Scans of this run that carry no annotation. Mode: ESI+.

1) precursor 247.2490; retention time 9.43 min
x: [67.0584,77.0451,91.0559,93.0695,93.0792,107.0891,109.1010,124.0926,148.0888,195.1258]
int: [16,17,12,12,23,21,11,100,11,13]

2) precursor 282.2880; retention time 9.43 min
x: [69.0732,79.0577,81.0731,83.0887,93.0747,95.0896,97.0691,97.1055,100.0782,107.0895]
int: [94,67,74,100,86,64,41,69,41,52]

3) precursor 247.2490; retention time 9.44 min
x: [77.0425,79.0592,91.0629,93.0702,95.0779,105.0720,107.0647,124.0889,125.0970,168.9266]
int: [10,11,11,11,20,11,25,100,19,15]

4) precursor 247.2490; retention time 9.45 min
x: [77.0409,81.0749,93.0742,107.0645,107.0891,121.1039,124.0912,132.9006,160.9650,165.1200]
int: [11,17,15,26,10,8,100,9,8,6]

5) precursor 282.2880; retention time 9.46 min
x: [67.0565,69.0725,79.0584,81.0743,83.0894,91.0580,93.0739,95.0889,97.0679,97.1044]
int: [32,59,54,57,100,31,84,66,35,68]

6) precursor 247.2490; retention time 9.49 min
x: [79.0537,83.0633,102.9535,107.0897,124.0926,125.0912,129.9212,148.0864,191.0100,204.0942]
int: [8,15,6,11,100,13,14,7,6,7]

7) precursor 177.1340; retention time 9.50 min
x: [77.0423,91.0587,103.0577,105.0730,107.0518,115.0587,117.0741,119.0899,122.0757,129.0745]
int: [38,100,28,45,29,47,41,65,27,25]

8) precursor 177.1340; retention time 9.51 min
x: [77.0414,79.0579,91.0585,103.0579,105.0738,107.0516,115.0596,117.0749,119.0884,122.0775]
int: [18,18,100,18,35,25,29,43,65,22]

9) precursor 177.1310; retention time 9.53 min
x: [77.0431,91.0577,93.0701,105.0737,107.0530,115.0571,117.0741,119.0911,122.0804,133.1101]
int: [37,100,21,32,21,53,49,80,34,33]

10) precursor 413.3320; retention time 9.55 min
x: [88.0241,97.0466,116.0556,121.1047,128.1530,137.0883,177.0512,312.1544,321.8196,413.3344]
int: [15,7,31,6,6,6,8,8,8,100]

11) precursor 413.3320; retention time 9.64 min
x: [88.0244,109.1043,116.0559,119.1572,129.0735,136.0706,147.1290,218.1019,406.7099,413.3280]
int: [7,8,18,12,9,5,6,15,17,100]

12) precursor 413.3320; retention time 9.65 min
x: [88.0257,105.0756,116.0574,172.1220,217.1150,220.1853,348.2967,376.8658,403.4356,413.3330]
int: [9,5,5,6,11,4,14,5,4,100]

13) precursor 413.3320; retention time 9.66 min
x: [88.0254,99.0648,116.0564,174.0580,217.1090,217.1202,276.0860,278.8893,356.8835,413.3305]
int: [8,9,12,6,22,6,5,6,8,100]

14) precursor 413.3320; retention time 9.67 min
x: [88.0254,111.0667,116.0536,170.9162,172.1198,206.0931,210.9728,306.8226,351.9944,413.3313]
int: [24,7,22,7,5,7,5,5,5,100]

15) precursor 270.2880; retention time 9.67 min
x: [102.0978,102.1045,132.0938,148.0932,176.0642,203.0845,204.0921,228.2279,246.1008,270.2878]
int: [9,18,7,10,17,11,6,14,18,100]

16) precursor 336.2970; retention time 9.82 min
x: [72.0470,91.0571,93.0743,95.0886,105.0751,109.0677,119.0919,165.1337,167.0792,175.1451]
int: [48,27,58,82,67,64,56,100,36,29]

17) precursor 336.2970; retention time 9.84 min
x: [72.0465,77.0438,79.0573,81.0747,93.0747,95.0899,105.0703,109.0694,114.0950,165.1279]
int: [65,29,45,49,47,44,100,50,44,48]

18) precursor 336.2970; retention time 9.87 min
x: [72.0484,79.0582,81.0736,91.0593,93.0741,95.0888,109.0691,109.1047,119.0880,165.1331]
int: [44,46,27,28,51,100,28,48,51,39]

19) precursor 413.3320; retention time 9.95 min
x: [78.0017,99.0632,106.0889,116.0545,155.1158,214.1540,260.8893,320.3200,344.3355,413.3350]
int: [8,17,8,18,13,7,13,7,15,100]

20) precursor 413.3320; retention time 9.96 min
x: [86.1000,88.0206,116.0606,172.1208,179.9852,211.2514,236.2509,298.3208,359.0489,413.3293]
int: [6,7,27,18,7,5,8,6,9,100]

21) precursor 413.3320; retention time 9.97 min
x: [75.0267,88.0240,105.0360,111.0746,116.0548,130.1634,172.1239,184.0751,213.0266,355.0971]
int: [23,65,22,28,72,100,29,56,27,25]

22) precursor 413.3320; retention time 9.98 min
x: [61.0164,99.0726,116.0553,118.0490,129.0692,136.1275,278.2924,286.0217,359.8737,413.3331]
int: [7,8,21,6,17,8,7,8,5,100]

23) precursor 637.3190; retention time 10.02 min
x: [141.0714,147.1228,151.0204,163.0228,337.0327,338.0417,393.0927,469.1241,525.1962,581.2617]
int: [8,23,12,13,100,14,26,17,44,18]

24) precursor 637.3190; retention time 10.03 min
x: [147.1209,163.0098,254.9826,264.2759,337.0322,393.0946,525.1830,526.2031,581.2607,583.2753]
int: [22,7,7,12,100,16,30,8,20,7]

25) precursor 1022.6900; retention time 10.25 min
x: [86.1024,199.1861,227.1827,328.1917,338.2338,356.2492,441.2777,451.3286,469.3324,685.4716]
int: [35,41,71,45,100,57,31,36,66,21]

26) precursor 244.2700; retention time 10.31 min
x: [62.0629,70.0723,77.0412,83.0600,85.1109,107.0670,124.0919,148.0724,148.0918,165.1101]
int: [6,7,8,11,5,27,100,56,9,17]

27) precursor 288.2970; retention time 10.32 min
x: [85.0983,88.0738,88.0840,106.0852,110.1156,124.0913,131.0836,143.0815,156.9672,288.2988]
int: [38,40,12,100,10,11,9,9,28,35]

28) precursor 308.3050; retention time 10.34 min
x: [67.0563,72.0480,83.0894,91.0558,95.0887,100.0809,109.1024,114.0940,128.1055,209.8830]
int: [5,100,5,8,17,7,12,11,8,16]

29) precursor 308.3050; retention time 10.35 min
x: [69.0687,72.0493,81.0733,93.0733,95.0894,100.0784,109.1046,114.0951,121.1042,284.3120]
int: [16,100,23,11,18,10,21,11,14,8]

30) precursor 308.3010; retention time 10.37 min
x: [72.0486,81.0738,83.0892,95.0843,100.0760,109.1037,114.0952,128.1100,209.8694,209.8899]
int: [100,10,21,12,38,13,27,9,10,14]

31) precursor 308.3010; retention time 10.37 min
x: [67.0577,72.0481,79.0597,81.0748,93.0744,95.0915,97.1014,114.0951,128.1126,209.8784]
int: [7,100,8,17,12,14,9,16,8,11]

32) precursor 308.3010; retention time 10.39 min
x: [72.0484,82.0777,91.0575,95.0898,100.0811,105.0732,123.1219,168.9896,268.2689,270.2798]
int: [100,14,10,23,12,39,10,13,13,12]

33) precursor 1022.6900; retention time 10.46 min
x: [86.1005,199.1856,201.1282,227.1814,328.1937,338.2395,356.2516,441.2776,451.3279,469.3350]
int: [56,71,63,100,57,92,97,74,48,92]

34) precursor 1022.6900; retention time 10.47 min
x: [199.1857,201.1322,227.1806,328.1933,338.2392,356.2489,441.2835,451.3222,469.3380,685.4648]
int: [72,36,90,53,100,83,85,54,63,40]

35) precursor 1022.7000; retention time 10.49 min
x: [86.0988,199.1840,201.1268,227.1826,338.2402,342.2094,356.2488,441.2743,451.3310,469.3398]
int: [51,74,100,61,66,52,70,81,64,74]

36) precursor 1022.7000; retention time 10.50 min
x: [86.1004,199.1855,227.1857,245.1907,328.1979,338.2404,356.2532,441.2809,451.3239,582.4283]
int: [42,47,100,51,51,90,80,49,34,48]

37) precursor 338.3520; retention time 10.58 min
x: [83.0449,83.0904,93.0732,111.0852,121.1012,130.1215,142.1329,164.0893,213.1473,303.1083]
int: [94,67,67,83,50,100,34,36,45,42]

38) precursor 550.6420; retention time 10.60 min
x: [292.6986,298.3558,299.3612,426.0225,468.0377,550.6389]
int: [1,19,4,1,1,100]

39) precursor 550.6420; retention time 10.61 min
x: [296.3271,296.3392,297.3427,298.3534,299.3568,300.3624,550.6395]
int: [1,1,1,17,2,1,100]

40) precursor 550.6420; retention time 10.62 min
x: [136.0688,149.0277,207.0394,247.0910,296.3351,298.3527,299.3548,432.0363,509.3866,550.6401]
int: [1,1,1,1,1,11,2,1,1,100]

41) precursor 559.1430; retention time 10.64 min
x: [139.1288,147.1141,198.9659,223.0743,227.0679,283.2765,498.1710,503.3161,536.7346,559.1418]
int: [3,3,3,3,3,3,3,3,3,100]

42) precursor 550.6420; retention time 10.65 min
x: [207.0401,248.9980,281.0567,296.3296,298.3539,299.3572,419.3183,466.0339,470.0291,550.6395]
int: [1,1,1,1,19,4,1,1,1,100]

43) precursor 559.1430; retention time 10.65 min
x: [73.0508,91.0567,142.0659,151.0487,237.1084,367.1386,409.3515,419.2881,515.4291,559.1449]
int: [1,3,1,1,1,1,1,2,2,100]

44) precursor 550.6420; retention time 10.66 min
x: [207.0361,267.0072,281.0603,293.9302,296.3402,298.3531,299.3582,432.1245,550.6420]
int: [1,2,1,1,2,17,5,1,100]

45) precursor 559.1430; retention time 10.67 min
x: [191.9999,209.0463,245.0394,289.0063,399.2714,415.7043,514.5588,517.3201,541.1297,559.1440]
int: [3,1,1,1,1,1,1,1,1,100]

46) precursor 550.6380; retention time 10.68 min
x: [207.0402,209.0261,267.0053,281.0548,296.3389,298.3550,299.3545,532.9394,550.6396]
int: [1,1,1,1,2,21,5,1,100]

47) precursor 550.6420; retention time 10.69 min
x: [85.1066,297.3292,298.3553,299.3615,423.1681,468.0368,550.6403]
int: [1,1,11,3,1,1,100]

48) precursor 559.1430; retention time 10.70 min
x: [107.0893,164.9279,208.0424,269.0079,285.0430,378.3129,493.1362,525.7490,539.0570,559.1458]
int: [3,2,2,2,3,3,2,2,3,100]

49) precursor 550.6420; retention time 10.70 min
x: [207.0393,296.3408,298.3543,299.3540,550.6402]
int: [1,1,16,3,100]

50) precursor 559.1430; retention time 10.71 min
x: [110.0893,154.0192,157.1043,177.1358,179.1852,183.0942,207.0347,355.0843,359.2702,559.1372]
int: [6,2,2,2,2,2,2,2,2,100]

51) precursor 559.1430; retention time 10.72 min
x: [86.0960,134.1112,198.9684,266.1127,269.0261,298.2771,386.7864,497.2667,515.3358,559.1394]
int: [7,6,9,7,6,6,8,7,7,100]

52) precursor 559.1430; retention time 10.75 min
x: [77.0434,81.0714,120.0854,132.9581,211.0369,259.1066,358.2170,387.8401,467.3418,499.3919]
int: [34,57,36,32,100,34,39,49,34,42]

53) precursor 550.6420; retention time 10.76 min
x: [95.0940,254.9919,296.3381,298.3529,299.3619,550.6404]
int: [1,1,2,16,3,100]

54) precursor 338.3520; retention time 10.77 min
x: [67.0602,77.0439,79.0587,81.0722,83.0895,93.0761,95.0899,97.1090,121.1045,135.1218]
int: [39,50,78,31,74,100,82,42,64,50]

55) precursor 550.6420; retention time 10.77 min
x: [273.0279,296.3365,298.3526,299.3539,419.1901,540.1988,550.6394]
int: [1,1,17,2,1,1,100]

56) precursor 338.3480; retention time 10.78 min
x: [79.0579,81.0738,83.0895,93.0735,95.0887,97.0660,97.1056,107.0907,109.1049,111.0848]
int: [52,31,68,56,100,49,51,70,36,23]

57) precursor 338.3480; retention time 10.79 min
x: [69.0747,81.0742,83.0888,93.0727,95.0886,97.0685,97.1055,107.0947,109.1030,121.1053]
int: [54,58,60,95,85,100,83,55,62,60]

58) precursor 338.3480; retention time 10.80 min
x: [69.0730,79.0574,81.0749,83.0887,93.0749,95.0892,97.1044,100.0798,109.1034,135.1211]
int: [45,48,36,88,64,100,58,43,39,59]

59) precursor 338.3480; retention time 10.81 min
x: [69.0728,81.0731,83.0886,93.0754,95.0904,97.1057,107.0894,109.1052,111.0834,135.1204]
int: [61,49,80,66,100,74,50,68,44,41]

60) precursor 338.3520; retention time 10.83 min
x: [69.0729,83.0883,91.0582,93.0732,95.0894,97.0689,97.1053,107.0902,109.1044,121.1052]
int: [52,95,37,100,71,43,60,47,40,38]
